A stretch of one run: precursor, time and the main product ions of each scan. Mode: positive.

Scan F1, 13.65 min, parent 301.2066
strong (>30%): 299.3519 281.2492 279.2336 279.1609 205.0872 149.0242
medium (5-30%): 291.2548 291.2335 281.2128 269.2105 263.2387 251.2021 248.2024 247.2284 233.1915 206.1552 176.9694

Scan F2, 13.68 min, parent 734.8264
strong (>30%): 538.3849 537.3815
medium (5-30%): 556.3962 555.3924 539.3875 535.3654 311.2599 301.1664 179.1283
weak (<5%): 537.3596 536.3689 176.9695

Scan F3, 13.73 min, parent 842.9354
strong (>30%): 663.4352 502.3851 501.3817 483.3705
medium (5-30%): 664.4388 484.3739 313.2756 245.1398 167.1281
weak (<5%): 825.4893 665.4418 503.3881 221.1467 161.1244

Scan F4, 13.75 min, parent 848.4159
strong (>30%): 663.4356 483.3710 423.7375 282.8275
medium (5-30%): 843.5198 665.4427 484.3743 424.7401 424.2392 308.2816 283.1619 245.1398 227.1292 211.8698 161.1245

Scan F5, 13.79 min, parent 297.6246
strong (>30%): 183.1391
medium (5-30%): 279.2335 251.2384 184.1424 169.1597
weak (<5%): 261.2229 243.2122

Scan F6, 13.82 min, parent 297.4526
strong (>30%): 279.2336 183.1391
medium (5-30%): 280.2369 262.2262 261.2229 251.2385 243.2122 233.2278 219.2121 184.1424 173.1335 161.1334 159.1178 153.1283 149.1334 149.0970
weak (<5%): 187.1493 181.1234 177.1285 169.1598 167.1077 163.1127

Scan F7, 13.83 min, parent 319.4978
strong (>30%): 183.1391
medium (5-30%): 311.2601 280.2370 262.2262 251.2384 243.2122 219.2121 176.9695 173.1335 163.1127 160.1150 159.1178 156.1392 153.1283 151.0974 149.1334

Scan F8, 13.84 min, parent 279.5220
strong (>30%): 261.2229 243.2122 233.2278 219.2120 203.1806 173.1335 159.1178 153.1283 149.1334 149.0970
medium (5-30%): 262.2263 249.1864 189.1649 187.1493 177.1648 177.1284 176.9695 163.1491 163.1127 161.1335 153.0919 151.1490

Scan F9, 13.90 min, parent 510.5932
strong (>30%): 475.3293 331.2863 313.2756
medium (5-30%): 476.3327 332.2896 314.2789

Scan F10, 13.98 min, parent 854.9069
strong (>30%): 514.3849 513.3815 495.3707
medium (5-30%): 676.4385 675.4352 515.3881 496.3742 347.2215 337.2369 325.2392 311.2599 259.1555 171.1282
weak (<5%): 297.2442 283.2283 267.2334 165.1245

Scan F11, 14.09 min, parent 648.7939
strong (>30%): 469.3744 468.3710
medium (5-30%): 486.3817 313.2756 156.1245
weak (<5%): 470.3776 283.2285 234.1860

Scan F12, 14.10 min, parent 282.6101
strong (>30%): 251.2021 233.1914 155.1076
medium (5-30%): 252.2054 234.1947 223.2070 215.1807 205.1963 203.1807 167.1441 159.1178 153.1283
weak (<5%): 216.1840 191.1806 177.1285 173.1335 163.1127 151.1127 149.1334

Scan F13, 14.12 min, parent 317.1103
strong (>30%): 251.2021
medium (5-30%): 252.2054 233.1913 217.1964 215.1807 153.1283
weak (<5%): 235.2070 234.1948 223.2069 205.1964 167.1441

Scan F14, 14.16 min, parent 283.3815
strong (>30%): 251.2021 233.1914 215.1808
medium (5-30%): 252.2055 234.1948 223.2070 216.1841 205.1964 191.1806 173.1336 155.1076
weak (<5%): 181.1234 177.1285 167.1441 167.1077 163.1128 159.1178 153.0919 149.1334 149.0970

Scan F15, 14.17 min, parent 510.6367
strong (>30%): 331.2864 313.2756
medium (5-30%): 401.2922 332.2897 314.2789
weak (<5%): 475.3294

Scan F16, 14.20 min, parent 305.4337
strong (>30%): 165.6435 152.6055
medium (5-30%): 275.2022 153.1071

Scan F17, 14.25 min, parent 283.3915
strong (>30%): 233.1914 215.1808 205.1963
medium (5-30%): 252.2055 251.2021 234.1947 216.1841 206.1997 173.1335 159.1178 149.1334
weak (<5%): 187.1493 175.1492 167.1077 163.1491 163.1127 161.1335 153.0919 149.0970

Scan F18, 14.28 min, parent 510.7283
strong (>30%): 331.2862 313.2756 305.2105
medium (5-30%): 332.2895 314.2789 183.1026
weak (<5%): 508.3357 309.2443 307.2285 176.9695

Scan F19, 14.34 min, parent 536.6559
strong (>30%): 357.3020 339.2914
medium (5-30%): 358.3054 340.2947 283.2649 265.2542 247.2435
weak (<5%): 501.3451 266.2576

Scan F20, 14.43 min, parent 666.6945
strong (>30%): 469.3550
medium (5-30%): 487.3657 484.3934 470.3585 313.2756 231.1241
weak (<5%): 662.4518 488.3690 483.3900 471.3616 314.2790 293.2493

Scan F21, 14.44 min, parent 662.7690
strong (>30%): 483.3902 482.3867
medium (5-30%): 500.3972 313.2756 160.7964
weak (<5%): 501.4012 484.3937 469.3550 241.1940

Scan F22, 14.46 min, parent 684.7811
strong (>30%): 483.3900 313.2753 228.1461 227.8022 176.9694

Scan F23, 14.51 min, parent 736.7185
strong (>30%): 557.4081 540.4008 539.3972
medium (5-30%): 558.4116 541.4039 537.3816 365.2685 313.2756 301.1664 283.2285 269.2492 179.8002
weak (<5%): 538.3850 325.2758 314.2789 269.6995 254.2494 251.0483 185.8039

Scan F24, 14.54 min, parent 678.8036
strong (>30%): 499.3658 481.3549
medium (5-30%): 500.3692 482.3584 243.1242
weak (<5%): 500.4702 483.3694 483.3624 313.2756

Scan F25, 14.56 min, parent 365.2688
strong (>30%): 365.2684
medium (5-30%): 307.2261 251.0483
weak (<5%): 363.2888 363.2526 176.9695

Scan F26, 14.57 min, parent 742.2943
strong (>30%): 740.4595 500.3693 499.3658 247.1499
medium (5-30%): 740.4305 734.1429 560.3740 559.4391 482.3591 370.7234 251.0481 176.9695

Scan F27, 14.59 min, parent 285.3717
strong (>30%): 271.2284 253.2178 238.2180 235.2071 217.1964
medium (5-30%): 277.2179 272.2318 254.2211 236.2104 225.2227 218.1998 207.2120 193.1962 189.1649 179.1441 175.1492 165.1284 161.1335 153.1283 151.1491 151.1127 149.1334

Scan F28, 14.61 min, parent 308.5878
strong (>30%): 277.2179 259.2072 241.1965 217.1964 179.1441
medium (5-30%): 278.2213 235.2071 231.2121 221.1549 199.1493 193.1599 189.1286 185.1336 180.1475 175.1492 173.1335 171.1179 163.1127 161.1334 159.1178 151.1127 149.1334

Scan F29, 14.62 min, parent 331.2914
strong (>30%): 308.2295 217.1964
medium (5-30%): 311.2600 307.2262 277.2179 259.2072 253.2178 241.1965 235.2071 231.2121 221.1549 219.2120 189.1285 185.1336 176.9695 166.1149 163.1127 161.1334 154.1149 149.1334
weak (<5%): 237.2226 193.1597

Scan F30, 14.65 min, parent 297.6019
strong (>30%): 238.2180
medium (5-30%): 265.2178 247.2071 239.2214 229.1964 169.1233
weak (<5%): 266.2212 219.2120 205.1963

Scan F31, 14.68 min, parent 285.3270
strong (>30%): 238.2180 235.2071 217.1964
medium (5-30%): 283.2286 277.2180 271.2284 265.2178 253.2177 236.2103 218.1998 207.2120 193.1962 189.1650 179.1441 175.1492 169.1233 165.1284 161.1335 153.1283 151.1490 151.1127 149.1334

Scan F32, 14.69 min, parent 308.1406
strong (>30%): 277.2179
medium (5-30%): 278.2213 259.2072 241.1965 231.2121 221.1549 217.1964 207.1392 203.1290 199.1493 185.1336 185.1183 175.1492 173.1335 171.1179 163.1491 161.1335 153.0919 149.1334
weak (<5%): 286.2476 189.1285 151.1127

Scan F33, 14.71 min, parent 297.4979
strong (>30%): 278.2213 277.2179 265.2178
medium (5-30%): 286.2476 266.2211 247.2071 231.2122 229.1964 219.2120 217.1964 205.1963 199.1494 189.1286 185.1336 175.1492 173.1335 163.1491 161.1335 159.1178 153.0919 151.1127 149.1334

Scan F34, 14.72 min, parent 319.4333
strong (>30%): 277.2179
medium (5-30%): 298.3487 278.2213 229.1965 217.1964 185.1336 173.1335 153.0920
weak (<5%): 163.1491

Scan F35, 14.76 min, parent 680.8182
strong (>30%): 483.3710
medium (5-30%): 501.3818 484.3739 313.2757 309.2443 245.1398 161.1245
weak (<5%): 502.3853 485.3773 314.2791 246.1432

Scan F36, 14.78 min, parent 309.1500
strong (>30%): 245.1398
medium (5-30%): 307.2262 277.2179 241.1965 227.1569 227.1292 203.1290 167.1282 161.1334
weak (<5%): 278.2212 259.2072 185.1336 171.1178 171.1026 153.0919 149.1334

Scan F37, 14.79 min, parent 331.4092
strong (>30%): 245.1398
medium (5-30%): 277.2178
weak (<5%): 227.1292

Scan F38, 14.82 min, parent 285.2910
strong (>30%): 245.1399 235.2070 217.1964 207.2120
medium (5-30%): 236.2104 233.1914 218.1997 215.1807 191.1807 189.1649 176.9695 175.1492 161.1335 159.1178 151.1490 151.1127 149.1334 149.0970

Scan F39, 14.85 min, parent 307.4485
strong (>30%): 305.2605 305.2105 284.2966 283.2285 277.2178 265.2178
medium (5-30%): 295.2649 285.2443 284.2319 275.2021 266.2213 247.2071 231.2121 207.2119

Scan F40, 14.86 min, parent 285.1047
strong (>30%): 235.2070 217.1964 207.2120
medium (5-30%): 283.2285 236.2103 218.1997 215.1808 189.1649 175.1492 161.1334 151.1490 151.1127 149.1334
weak (<5%): 233.1915 208.2153

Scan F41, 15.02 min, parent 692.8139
strong (>30%): 513.3818 496.3741 495.3708 311.2600 259.1556
medium (5-30%): 514.3852 312.2633 165.1245
weak (<5%): 497.3774 307.2261 260.1589 171.1282

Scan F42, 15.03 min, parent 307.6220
strong (>30%): 277.2178
medium (5-30%): 278.2212 260.1589 259.2071 259.1555 231.1568 185.1184 176.9695 155.1076 153.0919 149.1334

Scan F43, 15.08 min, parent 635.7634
strong (>30%): 455.3757
medium (5-30%): 634.1541 633.1536 456.3791 314.2789 313.2756 217.1448
weak (<5%): 457.3828

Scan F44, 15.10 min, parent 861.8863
strong (>30%): 628.1986 430.7457 333.2421 287.1650
medium (5-30%): 852.3652 698.4217 693.4662 692.4628 629.1980 431.2473 427.2484 405.2662 366.2719 343.2056 334.2454 313.2757 312.2916 295.2649 287.8340 277.2179 275.2598 263.2385

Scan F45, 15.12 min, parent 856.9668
strong (>30%): 516.4006 515.3971 497.3863
medium (5-30%): 678.4543 677.4509 517.4036 498.3897 313.2756 259.1555 171.8000
weak (<5%): 515.4175 295.2650

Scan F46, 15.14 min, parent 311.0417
strong (>30%): 279.2336
medium (5-30%): 280.2369 261.2228 259.2072 243.2122 231.2121 173.1335 169.1233
weak (<5%): 277.2178 262.2262 233.2278 223.1706 209.1549 195.1391 187.1492 181.1234 179.1441 165.1284 161.1335 159.1178

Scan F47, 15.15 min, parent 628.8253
strong (>30%): 371.1034 261.2229 223.0650
medium (5-30%): 445.1226 373.1002 372.1086 372.1026 355.0719 243.2122 224.0645 223.1706 209.1549 187.1493 159.1178
weak (<5%): 626.3091 447.1198 446.1211 356.0709 219.2121 179.1442 177.1285 153.1284

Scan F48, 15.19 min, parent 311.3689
strong (>30%): 279.2336 183.1391
medium (5-30%): 280.2369 262.2262 261.2229 251.2384 243.2122 233.2278 195.1755 184.1425 169.1233
weak (<5%): 244.2156 219.2121 187.1493 173.1335 169.1597

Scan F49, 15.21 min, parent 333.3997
strong (>30%): 311.2600 279.2336
medium (5-30%): 261.2229
weak (<5%): 331.2263 167.1229

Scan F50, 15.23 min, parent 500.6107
strong (>30%): 333.2420
medium (5-30%): 334.2455 183.1027

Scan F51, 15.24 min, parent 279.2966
strong (>30%): 183.1391 183.1027 167.1228
medium (5-30%): 261.2228 243.2121 184.1425 176.9695 173.1336 161.1334 159.1178 153.1283

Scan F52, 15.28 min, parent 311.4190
strong (>30%): 279.2336 261.2229
medium (5-30%): 280.2370 262.2263 243.2122 233.2278 219.2121
weak (<5%): 251.2385 244.2156 173.1335 153.1283

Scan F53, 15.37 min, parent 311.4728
strong (>30%): 279.2336 261.2229 243.2122 233.2278
medium (5-30%): 280.2369 262.2262 244.2156 234.2312 219.2120 187.1493 177.1649 175.1492 173.1335 167.1441 167.1077 163.1491 161.1335 159.1178 153.1283 151.1490 149.1334 149.0970

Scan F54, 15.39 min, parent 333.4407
strong (>30%): 311.2600
medium (5-30%): 261.2229 243.2121 233.2278 203.1292 167.1230
weak (<5%): 176.9695

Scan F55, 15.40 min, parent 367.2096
strong (>30%): 365.1875 333.2420
medium (5-30%): 365.2684 311.2599 243.2122 176.9695

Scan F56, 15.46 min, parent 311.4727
strong (>30%): 279.2335 261.2229 243.2122 233.2278
medium (5-30%): 280.2369 262.2263 251.0484 244.2155 234.2311 201.1650 187.1492 177.1648 175.1492 173.1336 167.1441 163.1491 161.1335 159.1178 151.1490 149.1334
weak (<5%): 252.2339 179.1441

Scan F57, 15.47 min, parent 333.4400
strong (>30%): 279.2336 252.2337 251.0483 243.2122 234.2311 233.2278
medium (5-30%): 244.2155 163.1492 161.1334 151.1491

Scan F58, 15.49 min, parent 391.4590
strong (>30%): 333.2420 251.0482
medium (5-30%): 357.2397 334.2454 252.0517 243.2122 233.2279 195.1238 176.9695 167.0349
weak (<5%): 234.2311 149.0242

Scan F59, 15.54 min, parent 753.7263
strong (>30%): 680.4844 371.2346 335.2576 281.2493 251.1500
medium (5-30%): 663.4590 500.3976 500.3613 389.2711 376.7233 312.2635 298.3488 291.2547 279.1608 252.2336 215.1266 176.9696

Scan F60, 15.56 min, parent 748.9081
strong (>30%): 552.4007 551.3973
medium (5-30%): 746.5663 714.5188 589.4857 570.4115 569.4081 553.4032 519.3714 500.4700 389.2708 313.2755 313.1662 183.8002 176.9694
weak (<5%): 500.3975

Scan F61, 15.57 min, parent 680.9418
strong (>30%): 664.4608 663.4573
medium (5-30%): 665.4640 663.4790 663.4356 607.3943 221.1540
weak (<5%): 664.4825 664.4389

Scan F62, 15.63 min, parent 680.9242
strong (>30%): 664.4609 663.4574
medium (5-30%): 665.4642 663.4791 663.4357 607.3946 298.3486 221.1541
weak (<5%): 664.4825 664.4391 311.2599

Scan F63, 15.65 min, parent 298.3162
strong (>30%): 285.2439

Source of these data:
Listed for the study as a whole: Synechococcus, environmental samples
Mass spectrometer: solariX
Preparation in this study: Solid-phase extraction of DOM (PPL), LC-MS/MS in positive mode on a solariX instrument.
Material: marine dissolved organic matter extract
Method: positive mode MS2, solariX
Title: DOM Interlab-LCMS 2021- Lab 023
